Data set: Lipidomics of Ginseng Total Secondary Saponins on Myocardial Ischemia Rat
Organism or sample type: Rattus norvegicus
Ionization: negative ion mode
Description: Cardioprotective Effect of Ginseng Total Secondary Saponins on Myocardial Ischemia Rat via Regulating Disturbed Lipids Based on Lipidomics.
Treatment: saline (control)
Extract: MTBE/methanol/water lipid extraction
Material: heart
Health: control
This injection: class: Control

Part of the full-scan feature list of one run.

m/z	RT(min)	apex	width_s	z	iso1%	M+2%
509.287	8.24	6.7e5	7	1	26	3
988.587	8.24	9.4e4	5	1	54	18
931.578	8.24	3.0e4	7	1	45	15
1010.569	8.24	2.0e4	5	1	46	-
478.293	8.26	3.1e5	7	1	23	-
546.280	8.26	6.9e4	5	1	29	-
933.546	8.26	5.9e4	6	1	50	13
957.593	8.28	1.4e5	6	1	50	15
423.251	8.28	6.4e4	8	1	26	-
1005.593	8.28	2.6e4	5	1	47	-
876.536	8.28	1.4e4	8	1	35	-
902.551	8.30	1.5e5	6	1	48	13
847.509	8.30	1.2e5	6	1	47	11
924.534	8.30	2.1e4	7	1	45	-
1101.755	8.30	1.4e4	10	1	69	-
950.551	8.30	1.4e4	6	1	61	-
999.640	8.33	5.9e4	12	1	59	16
616.361	8.33	3.1e4	6	1	36	-
944.598	8.35	9.1e4	6	1	44	14
491.238	8.35	2.4e4	9	1	21	-
1012.586	8.35	1.2e4	6	1	50	-
566.345	8.37	4.0e5	8	1	28	4
634.332	8.37	3.7e4	8	1	28	-
1087.694	8.37	2.3e4	5	1	50	20
952.568	8.39	1.4e4	5	1	59	-
1049.657	8.40	2.0e4	7	1	67	22
826.557	8.40	1.9e4	49	-	-	-
596.296	8.42	2.0e4	7	1	34	-
497.267	8.42	1.8e4	5	1	32	-
1029.591	8.42	1.2e4	7	1	43	-
528.309	8.44	1.8e5	5	1	31	4
1007.609	8.44	6.2e4	7	1	49	15
853.576	8.44	3.2e4	41	1	47	-
592.361	8.44	1.5e4	8	1	29	-
478.293	8.46	4.5e5	4	1	20	2
957.594	8.48	2.0e5	5	1	50	13
546.281	8.48	8.3e4	9	1	28	-
979.576	8.48	3.8e4	7	1	53	13
740.492	8.48	3.6e4	46	-	-	-
599.319	8.48	2.0e4	8	1	33	-
614.268	8.48	1.1e4	10	1	36	-
616.361	8.49	2.6e4	5	1	34	-
536.299	8.49	1.2e4	7	-	-	-
928.569	8.55	2.2e4	9	1	49	11
449.268	8.57	5.5e4	9	1	33	-
1057.627	8.57	1.8e4	5	1	66	-
528.309	8.59	2.0e5	5	1	31	4
978.585	8.59	5.2e4	5	1	43	15
596.297	8.59	3.3e4	8	1	29	-
1000.566	8.59	1.3e4	5	1	54	-
899.542	8.60	5.3e4	7	1	44	13
554.346	8.60	4.1e4	7	1	30	-
921.525	8.60	1.4e4	7	1	42	-
517.255	8.62	2.5e4	9	1	28	-
592.362	8.64	1.3e4	7	1	26	-
1049.596	8.66	1.4e4	7	1	57	-
599.320	8.68	2.4e5	8	1	31	5
667.308	8.68	3.1e4	8	1	32	5
466.294	8.70	1.6e4	8	1	27	-
499.284	8.71	3.0e4	8	1	32	-
741.495	8.71	1.5e4	44	-	-	-
524.300	8.79	6.5e4	7	1	24	-
704.337	8.93	1.1e4	5	-	-	-
548.298	9.02	2.7e4	5	1	25	-
511.305	9.02	1.9e4	5	1	24	-
961.629	9.02	1.7e4	5	1	51	-
480.310	9.04	1.2e5	5	1	22	-
763.532	9.08	4.6e4	5	1	48	13
762.536	9.10	1.2e4	7	-	-	-
739.532	9.11	1.0e5	8	1	50	12
738.536	9.11	2.5e4	8	1	23	-
585.352	9.11	1.3e4	9	1	26	-
1091.726	9.13	2.1e5	5	1	56	19
1159.715	9.13	2.8e4	5	1	53	16
704.336	9.13	2.3e4	9	1	34	-
568.361	9.15	2.2e6	8	1	26	3
715.531	9.15	2.8e5	5	1	44	10
636.349	9.15	1.7e5	8	1	29	4
714.535	9.15	6.1e4	5	1	24	-
508.341	9.15	3.6e4	8	1	27	-
723.502	9.15	2.4e4	12	1	34	9
1071.660	9.19	2.1e4	5	1	57	-
1003.671	9.20	1.8e5	6	1	54	17
713.472	9.22	2.1e4	19	1	44	37
616.283	9.22	1.3e4	8	1	22	-
480.308	9.24	1.1e6	5	1	23	1
961.624	9.24	3.8e5	5	1	46	14
983.606	9.24	5.9e4	6	1	58	18
740.491	9.24	4.1e4	17	1	39	9
853.576	9.24	3.4e4	17	1	45	8
918.584	9.24	2.8e4	6	1	45	-
480.812	9.24	1.4e4	5	-	-	-
1051.595	9.24	1.3e4	5	1	42	-
548.296	9.26	8.3e4	6	1	30	-
826.558	9.26	2.0e4	18	1	54	31
932.597	9.29	1.8e5	5	1	50	14
954.579	9.29	3.3e4	6	1	51	15
974.645	9.29	1.4e4	6	1	63	-
451.282	9.31	5.2e5	4	1	20	2
903.571	9.33	3.9e5	6	1	46	14
451.786	9.33	1.6e4	5	-	-	-
925.554	9.35	6.1e4	8	1	49	14
594.377	9.35	1.3e4	8	1	41	-
519.270	9.36	7.7e4	10	1	26	3
538.314	9.36	1.5e4	10	1	24	-
587.257	9.38	1.5e4	11	1	24	-
506.325	9.42	1.5e4	7	1	27	-
667.532	9.60	1.8e5	5	1	39	8
666.536	9.60	4.0e4	5	1	21	-
582.378	9.64	2.2e4	7	1	42	-
494.326	9.73	1.7e4	7	1	33	-
465.299	9.82	1.4e4	5	1	20	-
719.563	9.84	3.6e5	5	1	42	10
718.568	9.84	7.8e4	5	1	21	-
787.552	9.84	1.3e4	5	1	46	-
596.394	10.08	1.5e4	8	1	26	-
712.397	10.33	1.3e4	5	1	52	-
758.403	10.35	1.6e4	7	1	52	-
776.413	10.37	2.0e4	9	1	42	-
723.594	10.46	6.7e5	4	1	39	8
722.598	10.46	1.3e5	4	-	-	-
740.492	10.46	9.4e4	7	1	37	8
713.473	10.46	6.2e4	5	1	37	26
853.577	10.46	5.9e4	5	1	39	11
826.558	10.46	5.1e4	5	1	44	33
455.319	10.48	1.5e4	5	-	-	-
457.298	10.48	1.4e4	7	-	-	-
760.418	10.53	1.7e5	8	1	44	11
714.413	10.53	8.1e4	10	1	43	9
750.389	10.53	7.8e4	7	1	50	28
777.408	10.53	3.3e4	7	1	46	13
828.407	10.53	3.0e4	5	1	45	-
799.430	10.53	1.8e4	5	1	42	-
812.411	10.59	1.7e4	9	1	47	-
734.394	10.60	1.9e5	6	1	46	36
761.412	10.60	5.6e4	7	1	48	12
783.434	10.60	2.8e4	7	1	50	-
744.422	10.62	4.2e6	5	1	45	10
698.417	10.62	1.1e6	5	1	44	10
508.282	10.62	3.5e4	5	1	33	-
699.406	10.62	2.0e4	6	1	21	-
745.455	10.62	1.3e4	5	1	28	-
971.508	10.73	1.3e4	7	1	58	16
723.502	10.76	2.2e5	5	1	37	7
713.473	10.76	1.2e5	7	1	39	31
836.587	10.76	8.0e4	5	1	43	11
740.492	10.78	1.8e5	8	1	36	7
853.577	10.78	1.3e5	7	1	44	11
826.559	10.78	1.0e5	8	1	44	25
939.642	10.78	2.0e4	5	1	52	25
966.662	10.78	1.5e4	7	1	65	17
923.506	10.85	5.9e5	12	1	47	13
945.488	10.85	6.9e4	13	1	50	11
461.753	10.85	2.6e4	12	2	41	-
1013.477	10.85	1.6e4	12	1	53	18
861.469	11.13	1.9e4	10	1	49	13
925.524	11.16	2.0e4	10	1	67	15
878.481	11.22	1.7e4	4	-	-	-
723.502	11.24	2.6e5	4	1	35	7
713.473	11.24	1.6e5	7	1	39	32
836.587	11.24	8.7e4	4	1	42	11
911.484	11.24	3.2e4	9	1	51	16
740.492	11.26	2.1e5	7	1	37	8
853.577	11.26	1.8e5	5	1	39	10
826.558	11.26	1.3e5	5	1	46	24
939.642	11.26	2.8e4	7	1	42	25
966.662	11.26	2.7e4	5	1	58	12
762.514	11.26	1.3e4	5	-	-	-
945.487	11.27	6.6e4	7	1	45	11
1013.476	11.27	1.5e4	7	1	56	-
923.504	11.29	7.2e5	8	1	45	12
461.752	11.29	2.9e4	8	2	49	-
837.469	11.29	2.5e4	7	1	43	14
879.476	11.29	2.1e4	5	1	58	-
954.458	11.33	1.4e4	24	1	28	-
885.466	11.35	1.6e5	23	1	44	-
887.486	11.35	2.9e4	11	1	60	12
863.405	11.36	1.3e4	12	1	44	19
863.507	11.38	2.5e4	11	1	35	-
863.449	11.38	2.0e4	13	-	-	-
863.521	11.38	1.8e4	12	1	49	11
863.416	11.38	1.3e4	12	1	50	18
431.742	11.40	9.4e4	12	2	48	-
863.482	11.42	2.9e6	13	1	47	11
953.454	11.42	3.2e4	24	-	-	-
431.747	11.42	2.5e4	13	2	47	-
887.469	11.42	1.4e4	23	-	-	-
901.440	11.44	1.2e4	24	1	49	-
889.500	11.56	6.3e4	10	1	50	13
817.503	11.56	2.4e4	7	1	56	-
849.468	11.60	6.9e4	11	1	45	12
639.411	11.60	3.5e4	5	1	36	10
564.344	11.60	2.8e4	4	1	30	-
925.523	11.63	4.2e4	7	1	45	11
740.493	11.71	2.2e5	4	1	36	7
713.474	11.71	2.1e5	4	1	35	29
826.558	11.71	1.6e5	5	1	42	25
853.577	11.71	1.6e5	4	1	43	9
573.358	11.71	5.7e4	3	-	-	-
966.662	11.71	2.1e4	5	1	46	16
